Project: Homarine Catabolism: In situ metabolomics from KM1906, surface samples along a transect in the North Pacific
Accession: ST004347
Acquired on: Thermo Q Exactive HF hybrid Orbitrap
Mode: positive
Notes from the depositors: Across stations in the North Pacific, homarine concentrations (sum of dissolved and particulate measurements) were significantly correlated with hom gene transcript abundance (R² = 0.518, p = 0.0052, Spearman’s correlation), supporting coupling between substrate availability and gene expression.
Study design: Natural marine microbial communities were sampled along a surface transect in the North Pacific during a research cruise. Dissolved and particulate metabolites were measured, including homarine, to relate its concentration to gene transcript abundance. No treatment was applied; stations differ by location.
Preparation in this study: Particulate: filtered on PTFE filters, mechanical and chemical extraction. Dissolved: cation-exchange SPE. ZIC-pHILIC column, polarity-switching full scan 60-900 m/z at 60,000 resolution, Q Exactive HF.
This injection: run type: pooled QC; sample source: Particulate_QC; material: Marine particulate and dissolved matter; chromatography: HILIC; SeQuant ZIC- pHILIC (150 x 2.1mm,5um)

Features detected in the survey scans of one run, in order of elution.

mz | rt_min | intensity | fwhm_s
114.956 | 13.59 | 1.3e5 | 56
350.017 | 13.59 | 4.4e4 | 20
188.924 | 13.59 | 3.7e4 | 6
329.965 | 13.59 | 3.5e4 | 28
99.041 | 13.59 | 3.2e4 | 35
88.051 | 13.59 | 3.1e4 | 31
182.078 | 13.60 | 1.4e5 | 134
175.144 | 13.60 | 5.5e4 | 16
99.988 | 13.60 | 4.1e4 | 21
173.993 | 13.62 | 1.5e5 | 117
159.062 | 13.62 | 3.2e4 | 41
132.966 | 13.63 | 8.1e4 | 63
123.112 | 13.63 | 3.2e4 | 6
142.048 | 13.65 | 4.5e4 | 13
145.934 | 13.65 | 4.2e4 | 27
96.958 | 13.66 | 6.9e4 | 94
308.991 | 13.66 | 4.2e4 | 19
85.077 | 13.66 | 3.6e4 | 7
172.153 | 13.66 | 3.4e4 | 15
241.155 | 13.66 | 3.2e4 | 18
97.077 | 13.66 | 3.2e4 | 19
80.980 | 13.66 | 3.0e4 | 5
340.084 | 13.68 | 6.8e4 | 36
394.007 | 13.68 | 3.7e4 | 22
64.017 | 13.70 | 6.0e4 | 47
106.038 | 13.70 | 3.9e4 | 72
343.155 | 13.70 | 3.9e4 | 33
157.134 | 13.70 | 3.4e4 | 15
183.034 | 13.71 | 7.7e4 | 6
94.066 | 13.71 | 7.2e4 | 16
167.013 | 13.71 | 3.0e4 | 15
117.114 | 13.73 | 5.5e4 | 20
416.979 | 13.73 | 4.8e4 | 19
188.924 | 13.73 | 3.8e4 | 9
118.035 | 13.74 | 2.0e5 | 122
95.086 | 13.74 | 4.1e4 | 24
143.030 | 13.76 | 1.0e5 | 123
324.077 | 13.76 | 3.8e4 | 7
251.985 | 13.76 | 3.3e4 | 15
498.917 | 13.76 | 3.0e4 | 10
77.039 | 13.77 | 4.4e4 | 28
153.091 | 13.77 | 4.0e4 | 40
105.045 | 13.77 | 3.4e4 | 34
219.048 | 13.77 | 3.2e4 | 22
140.015 | 13.77 | 3.2e4 | 9
238.988 | 13.79 | 6.6e4 | 79
117.114 | 13.79 | 4.9e4 | 5
160.023 | 13.79 | 4.4e4 | 12
208.128 | 13.79 | 3.2e4 | 5
141.014 | 13.82 | 4.1e4 | 24
101.028 | 13.82 | 3.7e4 | 8
120.033 | 13.83 | 3.9e4 | 73
93.022 | 13.85 | 1.1e5 | 189
100.113 | 13.85 | 7.6e4 | 72
282.970 | 13.85 | 5.5e4 | 4
297.049 | 13.85 | 3.1e4 | 10
165.064 | 13.86 | 8.4e4 | 31
272.143 | 13.86 | 5.0e4 | 29
312.041 | 13.86 | 3.9e4 | 12
148.061 | 13.88 | 1.9e5 | 13
369.051 | 13.88 | 1.4e5 | 22
684.257 | 13.88 | 1.2e5 | 23
304.978 | 13.88 | 9.8e4 | 9
286.001 | 13.88 | 8.7e4 | 12
244.975 | 13.88 | 6.7e4 | 12
286.967 | 13.88 | 4.2e4 | 5
468.905 | 13.88 | 4.0e4 | 5
364.946 | 13.88 | 3.6e4 | 4
262.985 | 13.88 | 3.5e4 | 6
116.071 | 13.88 | 3.1e4 | 5
348.968 | 13.89 | 2.1e5 | 8
299.981 | 13.89 | 1.3e5 | 10
386.931 | 13.89 | 1.3e5 | 11
285.005 | 13.89 | 1.1e5 | 6
243.978 | 13.89 | 7.2e4 | 7
327.994 | 13.89 | 6.5e4 | 9
141.006 | 13.89 | 6.2e4 | 5
109.102 | 13.89 | 4.3e4 | 6
147.076 | 13.89 | 4.0e4 | 6
190.050 | 13.89 | 4.0e4 | 9
242.990 | 13.89 | 3.4e4 | 5
336.326 | 13.89 | 3.4e4 | 35
281.920 | 13.91 | 5.7e4 | 11
141.074 | 13.91 | 5.3e4 | 10
323.057 | 13.91 | 4.6e4 | 18
404.987 | 13.91 | 4.4e4 | 8
365.958 | 13.92 | 6.0e4 | 7
290.269 | 13.92 | 4.6e4 | 8
292.014 | 13.94 | 1.2e5 | 9
261.997 | 13.94 | 9.6e4 | 40
543.904 | 13.94 | 6.3e4 | 6
392.288 | 13.94 | 5.2e4 | 13
338.912 | 13.94 | 4.4e4 | 5
343.296 | 13.94 | 4.2e4 | 12
104.050 | 13.94 | 4.0e4 | 9
355.888 | 13.94 | 3.4e4 | 6
181.123 | 13.94 | 3.0e4 | 9
177.948 | 13.95 | 2.0e5 | 43
428.910 | 13.95 | 4.8e4 | 8
279.961 | 13.97 | 7.6e4 | 17
206.991 | 13.97 | 5.4e4 | 7
416.080 | 13.97 | 4.5e4 | 7
454.890 | 13.97 | 4.2e4 | 6
157.134 | 13.97 | 3.7e4 | 12
205.999 | 13.97 | 3.3e4 | 6
322.935 | 13.98 | 6.9e4 | 45
201.035 | 13.98 | 6.6e4 | 18
262.051 | 13.98 | 6.2e4 | 10
398.911 | 13.98 | 5.8e4 | 11
411.990 | 13.98 | 5.5e4 | 12
228.232 | 13.98 | 4.2e4 | 21
545.901 | 13.98 | 3.3e4 | 6
262.034 | 14.00 | 1.9e5 | 40
90.526 | 14.00 | 1.3e5 | 16
179.010 | 14.00 | 9.3e4 | 22
83.038 | 14.00 | 6.7e4 | 34
60.067 | 14.00 | 5.9e4 | 26
479.903 | 14.00 | 4.8e4 | 9
610.864 | 14.01 | 8.1e4 | 21
701.805 | 14.01 | 7.4e4 | 13
684.831 | 14.01 | 5.9e4 | 17
229.073 | 14.01 | 5.0e4 | 50
123.979 | 14.01 | 3.3e4 | 14
310.953 | 14.03 | 2.5e5 | 30
367.909 | 14.03 | 7.4e4 | 17
227.246 | 14.03 | 6.7e4 | 20
424.895 | 14.03 | 5.1e4 | 7
123.960 | 14.03 | 3.8e4 | 17
596.997 | 14.04 | 1.1e5 | 15
627.837 | 14.04 | 8.1e4 | 23
223.012 | 14.04 | 5.4e4 | 28
135.032 | 14.05 | 1.9e5 | 21
815.855 | 14.05 | 1.4e5 | 21
251.916 | 14.05 | 1.0e5 | 30
472.879 | 14.05 | 8.9e4 | 33
601.842 | 14.05 | 7.1e4 | 20
565.891 | 14.05 | 6.5e4 | 20
115.095 | 14.05 | 6.0e4 | 46
489.926 | 14.05 | 5.3e4 | 21
576.977 | 14.05 | 4.5e4 | 18
609.863 | 14.07 | 2.5e5 | 22
114.559 | 14.07 | 2.3e5 | 32
249.020 | 14.07 | 2.1e5 | 21
814.903 | 14.07 | 2.0e5 | 21
535.896 | 14.07 | 2.0e5 | 22
683.831 | 14.07 | 1.9e5 | 20
584.814 | 14.07 | 1.9e5 | 22
585.862 | 14.07 | 1.7e5 | 23
579.871 | 14.07 | 1.7e5 | 18
699.809 | 14.07 | 1.5e5 | 21
701.956 | 14.07 | 1.4e5 | 12
246.028 | 14.07 | 1.4e5 | 42
536.506 | 14.07 | 1.4e5 | 17
611.861 | 14.07 | 1.3e5 | 25
384.920 | 14.07 | 1.3e5 | 19
823.492 | 14.07 | 1.1e5 | 12
712.952 | 14.07 | 1.1e5 | 15
716.837 | 14.07 | 1.1e5 | 13
485.897 | 14.07 | 1.0e5 | 10
553.869 | 14.07 | 1.0e5 | 11
205.001 | 14.07 | 9.6e4 | 36
581.866 | 14.07 | 9.0e4 | 8
227.249 | 14.07 | 8.6e4 | 28
569.837 | 14.07 | 8.4e4 | 18
278.012 | 14.07 | 8.0e4 | 14
94.544 | 14.07 | 7.8e4 | 16
438.913 | 14.07 | 7.4e4 | 27
817.449 | 14.07 | 6.9e4 | 7
482.950 | 14.07 | 6.5e4 | 10
826.985 | 14.07 | 6.0e4 | 18
800.822 | 14.07 | 5.5e4 | 21
81.521 | 14.07 | 4.8e4 | 12
294.938 | 14.08 | 2.2e5 | 29
678.888 | 14.08 | 2.1e5 | 15
122.547 | 14.08 | 1.9e5 | 16
690.972 | 14.08 | 1.9e5 | 12
73.533 | 14.08 | 1.7e5 | 45
461.928 | 14.08 | 1.6e5 | 32
134.025 | 14.08 | 1.6e5 | 22
708.498 | 14.08 | 1.4e5 | 12
512.844 | 14.08 | 1.4e5 | 20
597.959 | 14.08 | 1.3e5 | 21
759.453 | 14.08 | 1.2e5 | 17
335.964 | 14.08 | 1.1e5 | 29
685.828 | 14.08 | 1.1e5 | 25
220.971 | 14.08 | 1.0e5 | 44
83.537 | 14.08 | 1.0e5 | 24
626.890 | 14.08 | 9.4e4 | 17
280.958 | 14.08 | 9.1e4 | 29
91.543 | 14.08 | 8.4e4 | 21
593.504 | 14.08 | 8.2e4 | 14
587.861 | 14.08 | 8.1e4 | 11
104.050 | 14.08 | 6.9e4 | 7
600.891 | 14.08 | 6.6e4 | 21
396.901 | 14.08 | 6.5e4 | 26
586.811 | 14.08 | 6.4e4 | 22
652.974 | 14.08 | 6.3e4 | 8
718.832 | 14.08 | 5.4e4 | 7
241.004 | 14.08 | 5.0e4 | 14
232.991 | 14.10 | 2.4e5 | 22
464.878 | 14.10 | 2.3e5 | 22
817.948 | 14.10 | 1.3e5 | 12
680.885 | 14.10 | 1.0e5 | 18
463.926 | 14.10 | 8.6e4 | 27
514.876 | 14.10 | 7.8e4 | 18
95.048 | 14.10 | 7.7e4 | 34
336.002 | 14.10 | 6.8e4 | 30
82.016 | 14.10 | 4.6e4 | 5
369.943 | 14.11 | 2.2e5 | 30
625.841 | 14.11 | 2.1e5 | 26
813.906 | 14.11 | 1.6e5 | 16
765.995 | 14.11 | 1.3e5 | 6
513.893 | 14.11 | 1.3e5 | 19
644.459 | 14.11 | 1.3e5 | 16
702.955 | 14.11 | 1.3e5 | 16
482.966 | 14.11 | 1.2e5 | 27
766.994 | 14.11 | 1.2e5 | 10
760.451 | 14.11 | 1.1e5 | 12
651.001 | 14.11 | 1.0e5 | 12
817.851 | 14.11 | 9.9e4 | 9
798.824 | 14.11 | 9.1e4 | 21
347.985 | 14.11 | 8.2e4 | 11
95.546 | 14.11 | 7.5e4 | 16
370.902 | 14.11 | 7.1e4 | 19
715.886 | 14.11 | 7.0e4 | 18
180.073 | 14.11 | 5.6e4 | 12
482.003 | 14.11 | 5.3e4 | 17
694.865 | 14.11 | 5.2e4 | 19
222.968 | 14.11 | 4.8e4 | 40
268.943 | 14.11 | 4.5e4 | 17
252.977 | 14.13 | 2.5e5 | 29
577.974 | 14.13 | 2.4e5 | 10
568.837 | 14.13 | 2.1e5 | 24
551.873 | 14.13 | 2.0e5 | 16
250.026 | 14.13 | 1.8e5 | 19
134.027 | 14.13 | 1.7e5 | 23
512.879 | 14.13 | 1.5e5 | 22
364.014 | 14.13 | 1.5e5 | 20
563.894 | 14.13 | 1.4e5 | 17
462.979 | 14.13 | 1.4e5 | 16
367.971 | 14.13 | 1.4e5 | 27
498.864 | 14.13 | 1.3e5 | 12
254.962 | 14.13 | 1.3e5 | 28
537.894 | 14.13 | 1.3e5 | 20
570.834 | 14.13 | 1.0e5 | 20
710.472 | 14.13 | 9.8e4 | 10
828.883 | 14.13 | 9.7e4 | 17
816.950 | 14.13 | 9.6e4 | 17
253.965 | 14.13 | 9.0e4 | 26
596.000 | 14.13 | 8.6e4 | 15
353.928 | 14.13 | 8.2e4 | 28
482.904 | 14.13 | 8.0e4 | 25
827.947 | 14.13 | 6.7e4 | 18
353.056 | 14.13 | 6.4e4 | 5
232.998 | 14.13 | 6.4e4 | 13
231.994 | 14.13 | 4.9e4 | 20
700.810 | 14.13 | 4.2e4 | 10
99.532 | 14.14 | 1.2e5 | 14
409.932 | 14.14 | 8.4e4 | 14
253.949 | 14.14 | 7.3e4 | 22
709.496 | 14.14 | 5.8e4 | 14
102.536 | 14.14 | 5.6e4 | 14
84.045 | 14.14 | 4.9e4 | 7
702.857 | 14.16 | 1.6e5 | 22
220.024 | 14.16 | 1.5e5 | 36
814.802 | 14.16 | 7.8e4 | 20
61.049 | 14.16 | 4.1e4 | 29
123.915 | 14.16 | 3.5e4 | 21
511.848 | 14.17 | 8.2e4 | 26
528.857 | 14.17 | 5.3e4 | 25
270.975 | 14.19 | 1.4e5 | 29
235.951 | 14.19 | 9.9e4 | 31
374.932 | 14.19 | 8.1e4 | 29
81.521 | 14.19 | 5.3e4 | 12
205.994 | 14.19 | 4.7e4 | 24
816.853 | 14.19 | 4.6e4 | 6
655.833 | 14.19 | 4.5e4 | 4
354.925 | 14.20 | 9.7e4 | 19
692.967 | 14.20 | 7.9e4 | 16
101.071 | 14.20 | 7.8e4 | 140
462.929 | 14.20 | 5.4e4 | 37
499.825 | 14.20 | 4.0e4 | 13
296.935 | 14.23 | 6.2e4 | 29
585.875 | 14.25 | 9.6e4 | 12
471.883 | 14.25 | 4.9e4 | 15
355.888 | 14.25 | 4.5e4 | 25
205.999 | 14.25 | 4.5e4 | 18
293.944 | 14.25 | 4.2e4 | 7
302.014 | 14.25 | 4.1e4 | 28
112.062 | 14.26 | 2.2e5 | 7
251.992 | 14.26 | 1.2e5 | 29
178.997 | 14.26 | 9.9e4 | 19
96.056 | 14.26 | 8.0e4 | 5
69.045 | 14.26 | 7.6e4 | 11
264.014 | 14.26 | 7.0e4 | 20
543.904 | 14.26 | 6.7e4 | 28
85.052 | 14.26 | 4.5e4 | 8
99.056 | 14.26 | 4.4e4 | 35
163.968 | 14.26 | 4.3e4 | 21
77.039 | 14.26 | 4.2e4 | 5
705.799 | 14.26 | 3.7e4 | 5
119.069 | 14.28 | 1.5e5 | 35
102.092 | 14.28 | 1.5e5 | 22
436.879 | 14.28 | 1.4e5 | 38
98.072 | 14.28 | 1.3e5 | 59
219.978 | 14.28 | 8.6e4 | 45
96.045 | 14.28 | 7.4e4 | 48
235.939 | 14.28 | 7.3e4 | 28
120.056 | 14.28 | 5.5e4 | 16
111.056 | 14.28 | 4.7e4 | 5
353.938 | 14.28 | 4.6e4 | 9
110.072 | 14.28 | 3.8e4 | 17
269.926 | 14.29 | 1.2e5 | 32
136.062 | 14.29 | 1.1e5 | 42
202.180 | 14.29 | 6.5e4 | 56
142.123 | 14.29 | 3.0e4 | 17
195.959 | 14.31 | 1.8e5 | 42
423.899 | 14.31 | 8.0e4 | 34
206.991 | 14.31 | 6.0e4 | 29
701.807 | 14.31 | 5.4e4 | 7
262.051 | 14.31 | 5.2e4 | 8
263.994 | 14.31 | 4.9e4 | 24
201.035 | 14.31 | 4.8e4 | 8
479.903 | 14.31 | 4.1e4 | 21
104.050 | 14.31 | 3.7e4 | 11
658.898 | 14.31 | 3.4e4 | 10
353.056 | 14.32 | 5.4e4 | 23
340.945 | 14.34 | 8.9e4 | 23
353.998 | 14.34 | 5.7e4 | 11
220.134 | 14.34 | 4.9e4 | 28
655.833 | 14.34 | 3.8e4 | 10
379.938 | 14.35 | 1.1e5 | 34
424.896 | 14.35 | 6.6e4 | 22
365.958 | 14.35 | 6.1e4 | 33
364.962 | 14.35 | 5.7e4 | 43
338.912 | 14.35 | 5.6e4 | 29
428.910 | 14.35 | 5.6e4 | 13
437.881 | 14.35 | 4.8e4 | 13
297.898 | 14.35 | 4.3e4 | 18
236.074 | 14.35 | 3.5e4 | 19
123.963 | 14.35 | 3.0e4 | 7
197.992 | 14.37 | 9.2e4 | 38
130.050 | 14.37 | 8.5e4 | 37
381.971 | 14.37 | 6.7e4 | 44
274.274 | 14.37 | 6.0e4 | 23
404.987 | 14.37 | 4.3e4 | 16
343.155 | 14.37 | 3.9e4 | 32
99.067 | 14.37 | 3.6e4 | 16
396.914 | 14.38 | 1.9e5 | 23
199.170 | 14.38 | 5.1e4 | 16
137.057 | 14.38 | 3.5e4 | 5
125.082 | 14.40 | 4.8e4 | 12
77.039 | 14.40 | 4.1e4 | 21
356.922 | 14.40 | 3.5e4 | 15
262.985 | 14.41 | 4.5e4 | 32
171.138 | 14.41 | 3.3e4 | 11
343.296 | 14.43 | 4.3e4 | 37
338.924 | 14.43 | 3.2e4 | 10
424.264 | 14.43 | 3.1e4 | 18
95.050 | 14.44 | 1.5e5 | 97
363.961 | 14.44 | 1.5e5 | 45
93.022 | 14.44 | 1.0e5 | 48
304.978 | 14.44 | 9.0e4 | 49
281.920 | 14.44 | 8.4e4 | 27
349.969 | 14.44 | 7.2e4 | 18
411.990 | 14.44 | 6.5e4 | 25
141.114 | 14.44 | 4.6e4 | 34
438.876 | 14.44 | 4.1e4 | 6
160.023 | 14.44 | 4.0e4 | 93
261.989 | 14.44 | 3.5e4 | 51
213.099 | 14.46 | 1.1e5 | 45
322.947 | 14.46 | 1.0e5 | 24
60.067 | 14.46 | 6.3e4 | 35
223.012 | 14.46 | 4.8e4 | 8
299.931 | 14.46 | 4.7e4 | 17
336.327 | 14.46 | 4.1e4 | 28
271.275 | 14.46 | 3.7e4 | 26
400.912 | 14.47 | 9.6e4 | 21
84.045 | 14.47 | 5.9e4 | 24
230.140 | 14.47 | 3.7e4 | 32
286.967 | 14.49 | 5.9e4 | 37
201.963 | 14.49 | 3.5e4 | 28
266.007 | 14.49 | 3.2e4 | 6
166.098 | 14.50 | 6.1e4 | 68
216.095 | 14.50 | 5.7e4 | 19
327.994 | 14.52 | 7.8e4 | 22
244.975 | 14.52 | 7.3e4 | 30
243.978 | 14.52 | 6.9e4 | 24
91.030 | 14.52 | 5.2e4 | 38
131.118 | 14.52 | 4.0e4 | 5
300.983 | 14.52 | 3.3e4 | 34
290.269 | 14.52 | 3.2e4 | 5
199.170 | 14.52 | 3.2e4 | 7
242.977 | 14.54 | 2.3e5 | 43
348.968 | 14.54 | 2.3e5 | 53
258.955 | 14.54 | 2.1e5 | 37
148.061 | 14.54 | 1.6e5 | 20
101.028 | 14.54 | 5.2e4 | 13
364.945 | 14.54 | 4.5e4 | 36
272.143 | 14.54 | 4.3e4 | 27
